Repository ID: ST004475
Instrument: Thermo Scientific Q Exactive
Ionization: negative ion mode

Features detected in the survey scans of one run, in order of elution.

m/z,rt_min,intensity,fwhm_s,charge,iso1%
160.935,2.95,1.2e5,20,-,-
181.009,2.95,1.1e5,25,-,-
164.140,2.95,8.6e4,7,-,-
158.989,2.95,5.5e4,31,-,-
219.077,2.95,5.1e4,14,-,-
134.866,2.96,3.0e5,18,-,-
133.051,2.96,5.2e4,30,-,-
140.963,2.97,3.1e5,3,-,-
146.082,2.97,1.4e5,8,-,-
118.993,2.97,4.4e4,31,-,-
86.025,2.97,3.5e4,28,-,-
219.101,2.97,3.1e4,4,-,-
96.962,2.97,3.0e4,12,-,-
244.100,2.98,2.3e5,8,-,-
177.077,2.98,8.9e4,19,-,-
116.044,2.98,6.6e4,67,-,-
253.031,2.98,5.9e4,25,-,-
300.106,2.98,5.9e4,10,-,-
165.069,2.98,4.7e4,8,-,-
216.088,2.98,3.3e4,17,-,-
246.075,2.99,3.6e5,7,1,12
254.080,2.99,2.4e5,7,1,11
169.087,2.99,1.2e5,181,-,-
144.045,2.99,1.1e5,10,-,-
245.103,2.99,8.3e4,64,-,-
340.034,2.99,8.3e4,5,-,-
285.086,2.99,8.0e4,7,-,-
158.939,2.99,7.8e4,26,-,-
158.061,2.99,6.7e4,7,-,-
307.095,2.99,6.0e4,8,-,-
243.103,2.99,5.8e4,7,-,-
328.078,2.99,4.6e4,7,-,-
249.049,2.99,4.1e4,8,-,-
72.009,2.99,3.7e4,74,-,-
216.041,2.99,3.4e4,11,-,-
222.030,2.99,3.3e4,13,-,-
157.077,2.99,3.1e4,12,-,-
114.936,3.00,1.7e5,24,-,-
162.056,3.00,1.5e5,8,-,-
146.908,3.00,1.3e5,15,-,-
116.051,3.00,1.1e5,7,-,-
88.040,3.00,7.5e4,16,-,-
185.118,3.00,6.8e4,183,-,-
165.056,3.00,6.2e4,11,-,-
118.066,3.00,4.7e4,7,-,-
156.912,3.00,3.4e4,23,-,-
140.964,3.02,2.9e5,3,-,-
164.005,3.02,1.1e5,4,-,-
175.025,3.02,8.8e4,11,-,-
83.001,3.02,5.5e4,4,-,-
218.001,3.02,4.5e4,5,-,-
151.026,3.02,4.4e4,7,-,-
204.971,3.03,8.4e4,21,-,-
162.960,3.03,6.1e4,20,-,-
286.974,3.03,4.5e4,19,-,-
140.964,3.05,2.2e5,5,-,-
123.989,3.05,7.6e4,30,-,-
97.030,3.05,5.6e4,81,-,-
118.994,3.05,3.9e4,4,-,-
270.942,3.05,3.6e4,19,-,-
101.981,3.05,3.3e4,21,-,-
187.861,3.05,3.1e4,8,-,-
141.071,3.06,2.9e5,5,-,-
119.077,3.06,4.5e4,37,-,-
229.144,3.06,3.3e4,35,-,-
85.004,3.08,3.6e4,30,-,-
401.097,3.08,3.3e4,8,-,-
162.020,3.08,3.1e4,34,-,-
79.957,3.09,6.1e4,3,-,-
295.050,3.09,5.0e4,8,-,-
129.006,3.09,3.1e4,93,-,-
341.076,3.10,5.5e4,10,-,-
137.036,3.11,7.3e4,40,-,-
269.964,3.11,3.7e4,5,-,-
182.922,3.12,4.1e4,12,-,-
144.067,3.13,4.1e4,30,-,-
79.957,3.14,1.6e5,3,-,-
130.040,3.15,2.8e5,5,-,-
322.069,3.15,1.3e5,9,-,-
215.104,3.15,6.3e4,8,-,-
116.035,3.16,1.8e5,11,-,-
319.094,3.16,1.6e5,12,-,-
259.073,3.17,2.2e5,13,-,-
132.030,3.17,4.2e4,4,-,-
74.024,3.17,3.4e4,17,-,-
141.030,3.17,3.0e4,8,-,-
201.113,3.18,1.1e5,8,-,-
497.172,3.18,6.8e4,5,-,-
349.081,3.18,5.8e4,9,-,-
199.038,3.18,4.9e4,6,-,-
102.020,3.18,4.4e4,35,-,-
215.067,3.18,3.8e4,5,-,-
406.070,3.18,3.3e4,8,-,-
146.046,3.19,3.6e5,6,-,-
171.066,3.19,2.1e5,11,-,-
184.958,3.19,1.2e5,5,-,-
105.019,3.19,1.2e5,8,-,-
299.092,3.19,9.9e4,5,-,-
127.077,3.19,9.5e4,11,-,-
181.014,3.19,9.0e4,9,-,-
173.057,3.19,8.7e4,6,-,-
149.045,3.19,8.0e4,5,-,-
144.030,3.19,8.0e4,11,-,-
165.040,3.19,7.9e4,14,-,-
279.094,3.19,5.6e4,5,-,-
181.029,3.19,4.9e4,7,-,-
126.020,3.19,4.4e4,10,-,-
125.097,3.19,4.3e4,64,-,-
177.040,3.19,3.8e4,31,-,-
127.051,3.19,3.5e4,17,-,-
196.073,3.19,3.5e4,5,-,-
99.006,3.20,3.7e5,17,-,-
362.106,3.20,3.6e5,5,1,9
79.957,3.20,3.5e5,5,-,-
216.099,3.20,2.9e5,5,-,-
130.135,3.20,2.8e5,7,-,-
231.099,3.20,2.5e5,5,-,-
135.030,3.20,2.2e5,7,-,-
305.045,3.20,2.0e5,5,1,27
384.088,3.20,2.0e5,9,1,11
173.045,3.20,1.7e5,36,-,-
350.109,3.20,1.6e5,6,-,-
249.022,3.20,1.6e5,5,-,-
125.007,3.20,1.5e5,8,-,-
337.044,3.20,1.2e5,6,-,-
527.134,3.20,1.2e5,5,1,23
278.070,3.20,1.1e5,5,-,-
250.068,3.20,9.6e4,5,-,-
238.088,3.20,9.2e4,5,-,-
238.091,3.20,8.8e4,6,-,-
200.020,3.20,7.4e4,5,-,-
213.077,3.20,6.9e4,92,-,-
217.072,3.20,6.6e4,12,-,-
125.004,3.20,6.6e4,9,-,-
142.996,3.20,6.5e4,14,-,-
168.981,3.20,6.5e4,4,-,-
360.071,3.20,6.2e4,6,-,-
173.093,3.20,6.0e4,4,-,-
475.190,3.20,5.7e4,6,-,-
250.039,3.20,5.6e4,5,-,-
147.030,3.20,5.5e4,21,-,-
179.035,3.20,5.1e4,6,-,-
199.061,3.20,4.9e4,12,-,-
179.056,3.20,4.7e4,8,-,-
111.947,3.20,4.6e4,8,-,-
215.129,3.20,4.5e4,13,-,-
145.062,3.20,4.5e4,7,-,-
247.119,3.20,4.5e4,17,-,-
200.986,3.20,4.4e4,4,-,-
276.055,3.20,4.2e4,5,-,-
157.014,3.20,3.9e4,6,-,-
273.098,3.20,3.9e4,8,-,-
247.082,3.20,3.8e4,11,-,-
249.098,3.20,3.7e4,11,-,-
333.043,3.20,3.6e4,4,-,-
245.066,3.20,3.6e4,5,-,-
197.082,3.20,3.5e4,54,-,-
294.094,3.20,3.5e4,4,-,-
81.953,3.20,3.4e4,3,-,-
287.034,3.20,3.4e4,3,-,-
262.003,3.20,3.2e4,3,-,-
219.087,3.21,1.9e5,7,-,-
154.966,3.21,1.7e5,4,-,-
96.960,3.21,1.7e5,6,-,-
217.108,3.21,1.0e5,13,-,-
263.113,3.21,8.3e4,6,-,-
207.956,3.21,7.9e4,5,-,-
124.991,3.21,7.1e4,6,-,-
221.067,3.21,6.7e4,6,-,-
215.056,3.21,6.1e4,8,-,-
201.040,3.21,6.1e4,7,-,-
172.025,3.21,5.4e4,6,-,-
261.098,3.21,5.1e4,6,-,-
182.997,3.21,4.2e4,4,-,-
185.045,3.21,4.0e4,14,-,-
231.081,3.21,3.4e4,6,-,-
156.030,3.21,3.3e4,4,-,-
182.046,3.21,3.2e4,4,-,-
235.082,3.21,3.1e4,4,-,-
139.051,3.21,3.1e4,21,-,-
76.970,3.21,3.1e4,39,-,-
252.055,3.22,2.7e5,5,-,-
71.014,3.22,2.3e5,9,-,-
157.051,3.22,1.5e5,36,-,-
229.108,3.22,5.4e4,15,-,-
121.972,3.22,5.3e4,9,-,-
150.023,3.22,5.2e4,5,-,-
271.004,3.23,2.2e5,8,-,-
122.976,3.23,1.9e5,10,-,-
231.087,3.23,1.1e5,40,-,-
203.092,3.23,1.1e5,20,-,-
143.035,3.23,7.2e4,23,-,-
229.072,3.23,4.7e4,9,-,-
319.140,3.23,4.2e4,34,-,-
122.025,3.23,4.0e4,5,-,-
135.895,3.23,3.3e4,8,-,-
187.061,3.24,2.3e5,10,-,-
134.895,3.24,2.2e5,12,-,-
238.039,3.24,1.5e5,8,-,-
189.077,3.24,1.3e5,12,-,-
136.892,3.24,7.2e4,13,-,-
203.056,3.24,7.1e4,10,-,-
138.971,3.24,6.5e4,11,-,-
95.980,3.24,4.7e4,14,-,-
231.124,3.24,4.7e4,10,-,-
177.092,3.24,4.4e4,79,-,-
160.070,3.24,3.8e4,24,-,-
271.119,3.24,3.3e4,41,-,-
266.082,3.24,3.3e4,6,-,-
227.129,3.24,3.3e4,62,-,-
265.083,3.24,9.2e4,10,-,-
93.035,3.24,7.6e4,148,-,-
125.061,3.24,4.4e4,58,-,-
402.359,3.24,3.8e4,39,-,-
191.056,3.24,3.6e4,28,-,-
173.082,3.25,3.0e5,13,-,-
156.001,3.25,1.1e5,66,-,-
250.145,3.25,4.1e4,82,-,-
85.029,3.26,3.6e5,27,-,-
122.033,3.26,3.1e5,183,1,7
325.184,3.26,2.9e5,60,-,-
201.077,3.26,1.6e5,21,-,-
131.084,3.26,1.6e5,34,-,-
132.094,3.26,7.4e4,33,-,-
180.030,3.26,3.1e4,15,-,-
175.061,3.27,1.5e5,41,-,-
158.009,3.27,5.8e4,21,-,-
339.200,3.27,5.7e4,40,-,-
213.186,3.27,4.3e4,79,-,-
205.072,3.28,2.4e5,17,-,-
181.966,3.28,5.8e4,12,-,-
108.046,3.28,5.0e4,132,-,-
198.954,3.28,3.4e4,34,-,-
131.035,3.29,3.2e5,62,-,-
115.077,3.30,2.6e5,85,1,7
101.061,3.30,1.9e5,76,-,-
284.268,3.30,1.5e5,76,-,-
83.001,3.30,6.3e4,9,-,-
122.025,3.30,5.4e4,7,-,-
298.156,3.30,3.5e4,39,-,-
166.996,3.31,7.5e4,5,-,-
200.174,3.31,4.0e4,44,-,-
148.028,3.31,3.8e4,22,-,-
113.989,3.31,3.7e4,101,-,-
158.127,3.31,3.7e4,54,-,-
115.007,3.31,3.3e4,85,-,-
246.005,3.32,9.7e4,12,-,-
83.049,3.32,6.0e4,21,-,-
239.060,3.32,5.2e4,96,-,-
242.078,3.32,5.2e4,16,-,-
139.040,3.32,3.2e4,12,-,-
269.248,3.32,3.1e4,56,-,-
82.030,3.33,1.6e5,59,-,-
181.135,3.33,7.6e4,72,-,-
170.081,3.33,4.1e4,48,-,-
130.134,3.34,3.6e5,4,-,-
157.123,3.34,3.2e5,97,-,-
161.045,3.34,3.1e5,50,-,-
143.108,3.34,2.3e5,87,-,-
199.170,3.34,2.3e5,85,-,-
119.947,3.34,3.9e4,29,-,-
141.092,3.34,3.2e4,99,-,-
99.045,3.35,1.2e5,56,-,-
114.936,3.35,1.0e5,3,-,-
326.188,3.35,5.9e4,47,-,-
297.153,3.36,1.8e5,58,-,-
132.092,3.36,1.6e5,34,-,-
281.248,3.36,7.5e4,72,-,-
233.155,3.36,7.1e4,157,-,-
184.025,3.36,5.1e4,21,-,-
183.992,3.36,3.9e4,161,-,-
267.090,3.36,3.0e4,41,-,-
96.046,3.37,5.8e4,23,-,-
185.155,3.37,5.7e4,81,-,-
269.212,3.37,5.3e4,96,-,-
117.929,3.37,3.6e4,75,-,-
140.964,3.38,1.2e5,10,-,-
140.035,3.38,7.3e4,25,-,-
123.964,3.38,5.2e4,5,-,-
151.040,3.39,1.6e5,194,-,-
151.061,3.39,6.8e4,134,-,-
140.994,3.39,5.8e4,27,-,-
226.075,3.39,4.9e4,27,-,-
294.094,3.39,3.2e4,23,-,-
313.165,3.39,3.1e4,46,-,-
141.070,3.40,1.7e5,9,-,-
253.086,3.40,1.5e5,29,-,-
156.005,3.41,4.9e4,43,-,-
78.919,3.41,3.8e4,59,-,-
346.260,3.41,3.0e4,50,-,-
156.998,3.42,6.6e4,63,-,-
265.075,3.43,1.6e5,59,-,-
166.996,3.43,9.8e4,13,-,-
102.028,3.43,7.2e4,24,-,-
459.327,3.43,7.1e4,40,1,38
229.992,3.43,5.5e4,18,-,-
248.999,3.43,3.8e4,21,-,-
236.096,3.43,3.2e4,57,-,-
196.011,3.43,3.2e4,28,-,-
142.998,3.43,3.1e4,32,-,-
114.936,3.44,1.2e5,8,-,-
94.030,3.44,6.1e4,75,-,-
86.025,3.44,5.3e4,36,-,-
87.045,3.45,1.6e5,64,-,-
141.071,3.45,1.1e5,5,-,-
144.958,3.45,7.8e4,10,-,-
211.134,3.45,4.9e4,95,-,-
145.071,3.45,4.8e4,3,-,-
124.052,3.45,4.3e4,2,-,-
83.050,3.45,3.6e4,7,-,-
241.217,3.46,4.7e4,69,-,-
299.202,3.47,7.1e4,39,-,-
206.942,3.47,6.1e4,152,-,-
271.228,3.47,3.7e4,103,-,-
80.917,3.48,3.8e4,71,-,-
166.984,3.48,3.4e4,61,-,-
303.233,3.48,3.4e4,31,-,-
349.187,3.48,3.2e4,24,-,-
159.939,3.49,9.5e4,60,-,-
205.160,3.49,6.8e4,53,-,-
136.991,3.49,4.3e4,42,-,-
161.936,3.49,4.2e4,28,-,-
292.011,3.49,3.6e4,24,-,-
185.082,3.50,1.9e5,180,-,-
227.202,3.50,8.1e4,75,-,-
312.172,3.50,7.3e4,55,-,-
301.217,3.50,6.6e4,64,-,-
430.390,3.50,6.5e4,68,1,33
182.009,3.50,3.7e4,38,-,-
172.958,3.50,3.4e4,38,-,-
129.075,3.50,3.1e4,26,-,-
259.024,3.51,3.6e4,23,-,-
257.139,3.52,3.9e4,35,-,-
100.040,3.52,3.4e4,32,-,-
192.105,3.53,3.3e4,29,-,-
126.056,3.54,2.0e5,177,-,-
180.034,3.54,4.5e4,38,-,-
131.071,3.55,1.7e5,79,-,-
109.041,3.55,1.3e5,179,-,-
166.996,3.55,6.8e4,10,-,-
230.047,3.55,6.6e4,22,-,-
152.035,3.55,4.8e4,118,-,-
149.061,3.55,4.5e4,100,-,-
255.197,3.55,3.3e4,65,-,-
313.993,3.55,3.2e4,24,-,-
141.070,3.56,1.9e5,7,-,-
297.243,3.56,7.5e4,91,-,-
106.041,3.57,1.4e5,10,-,-
123.964,3.58,8.9e4,8,-,-
83.001,3.58,5.2e4,8,-,-
144.959,3.58,4.6e4,10,-,-
241.156,3.58,4.5e4,98,-,-
120.988,3.58,3.9e4,40,-,-
171.139,3.59,1.7e5,128,-,-
156.060,3.59,3.1e4,104,-,-
245.043,3.61,1.6e5,47,-,-
79.957,3.61,1.3e5,11,-,-
105.046,3.62,4.5e4,159,-,-
155.108,3.62,3.3e4,95,-,-
129.092,3.63,1.2e5,85,-,-
124.052,3.64,1.0e5,10,-,-
83.050,3.66,4.0e4,5,-,-
130.135,3.67,3.3e5,5,-,-
170.082,3.67,3.2e4,32,-,-
140.964,3.68,2.0e5,8,-,-
164.058,3.68,7.9e4,15,-,-
136.017,3.69,5.0e4,168,-,-
204.971,3.70,5.0e4,33,-,-
246.981,3.71,4.2e4,24,-,-
176.984,3.72,3.7e4,34,-,-
141.071,3.74,1.9e5,2,-,-
130.041,3.74,1.6e5,3,-,-
182.921,3.75,3.2e4,6,-,-
141.070,3.77,2.0e5,9,-,-
269.964,3.77,4.5e4,18,-,-
165.034,3.78,1.8e5,26,-,-
311.975,3.78,3.2e4,19,-,-
186.104,3.79,2.2e5,179,-,-
164.000,3.79,4.6e4,63,-,-
123.963,3.81,2.6e5,5,-,-
310.996,3.82,6.3e4,26,-,-
85.974,3.83,3.2e4,30,-,-
140.963,3.84,2.1e5,10,-,-
127.007,3.85,4.2e4,13,-,-
564.997,3.85,4.0e4,16,-,-
353.007,3.85,3.9e4,29,-,-
418.001,3.86,1.1e5,18,-,-
499.051,3.86,5.0e4,10,-,-
125.007,3.87,3.1e5,14,-,-
130.135,3.87,1.4e5,7,-,-
150.023,3.87,8.9e4,11,-,-
121.073,3.87,4.0e4,57,-,-
103.004,3.88,1.6e5,41,-,-
111.947,3.88,7.2e4,19,-,-
273.000,3.88,6.4e4,23,-,-
120.018,3.88,3.9e4,3,-,-
114.936,3.89,1.5e5,24,-,-
521.033,3.89,5.9e4,10,-,-
141.070,3.90,1.0e5,3,-,-
105.961,3.91,6.8e4,153,-,-
